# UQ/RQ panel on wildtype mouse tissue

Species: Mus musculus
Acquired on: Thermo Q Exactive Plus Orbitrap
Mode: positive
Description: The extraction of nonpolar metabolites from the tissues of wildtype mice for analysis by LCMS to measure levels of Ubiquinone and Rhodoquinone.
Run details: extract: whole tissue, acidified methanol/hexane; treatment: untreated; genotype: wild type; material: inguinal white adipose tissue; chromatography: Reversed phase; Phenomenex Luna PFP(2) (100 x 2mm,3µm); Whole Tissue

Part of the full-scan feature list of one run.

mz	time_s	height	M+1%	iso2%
929.8	393	1.1e5	68	-
736.5	393	4.7e4	-	-
907.7	394	2.2e5	60	-
860.8	394	5.0e4	-	-
638.6	396	1.3e5	-	-
865.7	396	1.6e5	70	-
892.7	396	1.1e5	-	-
860.8	396	8.3e4	67	-
886.8	396	7.0e4	66	-
881.7	397	2.1e5	59	-
668.6	397	2.0e5	-	-
638.6	398	1.4e5	15	-
915.7	398	6.0e4	-	-
855.7	399	8.9e4	50	-
839.7	399	6.8e4	48	-
669.6	399	9.6e4	25	-
612.6	399	6.2e4	-	-
610.6	399	4.6e4	-	-
639.6	401	6.5e4	-	-
696.7	401	1.8e5	52	14
666.6	401	8.1e4	44	-
685.4	401	7.2e4	-	-
874.8	402	9.3e4	41	-
601.5	402	8.1e4	-	-
612.6	403	7.3e4	37	-
915.7	403	6.1e4	-	-
876.8	404	4.2e4	-	-
602.5	404	5.6e4	-	-
947.7	405	7.7e4	65	-
921.7	406	9.9e5	61	28
905.8	406	6.4e5	66	-
900.8	406	4.8e5	62	26
601.5	406	1.9e5	42	-
604.6	406	4.1e4	47	-
874.8	409	4.9e5	60	21
833.2	409	2.2e5	77	-
602.5	409	6.6e4	-	-
895.7	410	9.6e5	59	28
879.8	410	6.1e5	58	18
834.2	410	2.3e5	56	28
832.2	411	3.4e5	74	-
853.7	411	2.1e5	-	-
612.6	412	6.1e4	-	-
848.8	413	1.6e5	55	20
855.7	413	5.7e4	-	-
869.7	415	3.7e5	55	27
853.7	415	2.9e5	61	-
834.2	415	1.6e5	-	-
843.7	415	7.0e4	58	-
827.7	415	5.0e4	60	-
875.8	417	7.0e4	-	-
685.4	418	6.1e4	-	-
915.7	418	5.8e4	-	-
612.6	422	6.7e4	38	-
625.4	422	5.2e4	-	-
615.6	424	4.3e4	-	-
685.4	425	6.5e4	32	-
874.8	425	5.0e4	-	-
905.8	425	4.9e4	-	-
888.8	425	4.6e4	-	-
685.4	426	5.9e4	42	-
612.6	426	5.6e4	-	-
915.7	426	5.2e4	-	-
883.7	430	1.4e5	62	-
615.6	433	4.7e4	45	-
857.7	434	4.2e4	62	-
685.4	435	6.0e4	-	-
615.6	436	4.7e4	-	-
902.8	439	1.2e5	-	-
933.8	441	4.8e4	85	-
678.5	441	7.5e4	-	-
902.8	442	2.0e5	-	-
925.8	442	1.6e5	-	-
603.5	442	1.4e5	46	-
949.8	442	8.9e4	62	-
923.7	444	5.2e5	63	-
902.8	444	2.2e5	61	26
926.8	444	5.5e4	-	-
620.4	444	4.8e4	-	-
907.8	444	3.7e5	67	-
604.6	445	4.8e4	-	-
898.7	445	3.1e5	46	-
876.8	445	2.2e5	56	18
881.8	446	4.1e5	62	-
897.7	447	5.0e5	-	-
900.7	447	5.2e4	-	-
855.8	451	1.3e5	56	-
685.4	451	4.5e4	-	-
871.7	452	1.5e5	60	26
850.8	452	5.4e4	55	16
612.6	452	5.0e4	45	-
882.8	458	4.4e4	-	-
603.5	462	7.0e4	-	-
915.7	462	5.8e4	-	-
685.4	462	5.6e4	42	18
615.6	462	4.8e4	-	-
668.6	462	4.1e4	52	-
620.4	463	5.2e4	-	-
685.4	468	5.9e4	53	-
612.6	469	6.1e4	42	-
938.7	470	6.5e4	-	-
685.4	474	5.4e4	48	-
612.6	481	7.1e4	52	-
685.4	481	5.1e4	-	-
883.7	482	1.1e5	-	-
603.5	482	8.3e4	-	-
915.7	482	6.1e4	-	-
625.4	482	4.1e4	-	-
612.6	482	6.6e4	-	-
685.4	482	6.1e4	-	-
909.3	485	5.9e4	-	-
906.3	486	1.5e5	-	-
708.5	486	8.5e4	-	-
685.4	486	5.6e4	-	-
680.5	486	6.2e4	-	-
680.5	486	6.0e4	-	-
907.3	487	1.3e5	87	-
603.5	488	6.8e4	-	-
612.6	488	5.4e4	48	-
685.4	489	5.2e4	-	-
620.4	490	4.5e4	-	-
951.8	490	5.0e4	-	-
603.5	491	7.3e4	46	-
915.7	491	6.2e4	-	-
612.6	491	6.0e4	38	-
925.8	493	1.5e5	62	-
685.4	493	4.7e4	-	-
904.8	493	5.1e4	59	-
909.8	493	8.4e4	63	-
685.4	493	4.0e4	-	-
681.5	494	4.5e4	-	-
685.4	494	4.6e4	50	-
680.5	495	8.3e4	-	-
927.8	495	5.0e4	-	-
603.5	495	7.2e4	-	-
679.5	496	4.8e4	-	-
612.6	497	7.1e4	40	-
681.5	497	4.1e4	-	-
685.4	498	4.8e4	-	-
612.6	498	4.9e4	-	-
603.5	500	6.8e4	-	-
685.4	500	5.2e4	-	-
620.4	500	4.7e4	-	-
899.8	500	6.3e4	55	-
603.5	502	6.1e4	-	-
615.6	502	5.2e4	-	-
612.6	503	5.9e4	44	-
685.4	503	5.4e4	39	-
620.4	503	4.6e4	-	-
612.6	504	6.1e4	-	-
685.4	504	5.1e4	-	-
612.6	506	5.7e4	44	-
685.4	506	4.8e4	62	-
663.5	508	1.1e5	-	-
615.6	508	4.8e4	-	-
603.5	510	6.4e4	-	-
685.4	510	6.3e4	-	-
612.6	511	5.8e4	37	-
685.4	512	5.9e4	-	-
620.4	513	4.7e4	-	-
612.6	513	6.4e4	52	-
603.5	514	6.9e4	-	-
615.6	514	5.3e4	-	-
685.4	516	5.6e4	-	-
612.6	516	5.0e4	-	-
612.6	517	5.4e4	-	-
603.5	519	6.6e4	-	-
612.6	519	6.6e4	-	-
685.4	519	5.4e4	48	-
612.6	520	5.4e4	-	-
915.7	520	6.1e4	-	-
685.4	520	5.6e4	-	-
603.5	521	6.9e4	-	-
612.6	522	6.1e4	37	-
603.5	524	6.6e4	-	-
685.4	524	5.5e4	-	-
603.5	526	6.8e4	31	-
612.6	526	6.1e4	43	-
680.5	527	4.6e4	-	-
685.4	528	5.2e4	-	-
603.5	528	5.9e4	-	-
612.6	529	5.2e4	-	-
603.5	529	6.2e4	-	-
615.6	531	4.8e4	-	-
612.6	531	4.6e4	-	-
612.6	532	5.9e4	-	-
615.6	533	5.4e4	-	-
612.6	534	6.3e4	37	17
603.5	534	6.8e4	44	-
915.7	534	6.1e4	61	-
685.4	535	5.8e4	-	-
612.6	535	5.3e4	48	-
603.5	536	5.8e4	-	-
620.4	536	4.9e4	-	-
663.5	536	1.2e5	-	-
612.6	537	5.3e4	-	-
615.6	538	5.1e4	-	-
603.5	538	6.8e4	-	-
612.6	538	6.6e4	38	16
615.6	539	4.7e4	-	-
915.7	540	5.9e4	-	-
612.6	540	6.4e4	38	20
620.4	540	4.6e4	-	-
615.6	543	5.4e4	-	-
612.6	543	6.8e4	36	-
603.5	543	5.7e4	-	-
612.6	545	4.5e4	58	-
612.6	548	5.7e4	41	-
615.6	548	4.9e4	-	-
680.5	550	5.5e4	-	-
615.6	550	5.2e4	-	-
612.6	550	5.8e4	40	-
612.6	551	5.6e4	47	-
612.6	553	4.3e4	51	-
685.5	553	4.2e4	-	-
612.6	554	4.5e4	-	-
612.6	555	5.9e4	42	18
615.6	557	5.5e4	-	-
603.5	558	6.8e4	-	-
612.6	558	6.1e4	44	-
685.5	559	4.5e4	-	-
915.7	559	7.0e4	-	-
663.5	560	1.0e5	6	-
615.6	560	5.5e4	-	-
685.4	560	5.4e4	-	-
664.5	561	6.1e4	-	-
603.5	562	6.0e4	-	-
612.6	563	5.2e4	-	-
612.6	564	5.3e4	44	-
612.6	567	5.3e4	-	-
612.6	567	6.0e4	36	-
603.5	569	6.7e4	-	-
612.6	569	5.9e4	-	-
615.6	569	5.4e4	-	-
612.6	571	6.9e4	40	-
603.5	571	6.5e4	40	-
915.7	571	5.9e4	-	-
612.6	572	5.8e4	-	-
663.5	574	9.9e4	-	-
620.4	574	4.8e4	-	-
915.7	575	5.4e4	-	-
685.4	575	5.7e4	-	-
612.6	575	5.5e4	46	-
680.5	577	5.1e4	-	-
612.6	577	5.4e4	-	-
685.4	578	5.0e4	-	-
612.6	579	6.3e4	39	-
612.6	581	4.7e4	41	-
603.5	581	6.2e4	-	-
612.6	581	5.0e4	37	-
615.6	581	6.2e4	-	-
893.7	583	7.4e4	-	-
895.7	583	7.0e4	-	-
911.7	583	5.1e4	-	-
891.7	583	4.2e4	-	-
632.8	583	4.9e4	54	27
601.6	585	4.6e4	37	-
605.6	586	4.4e4	-	-
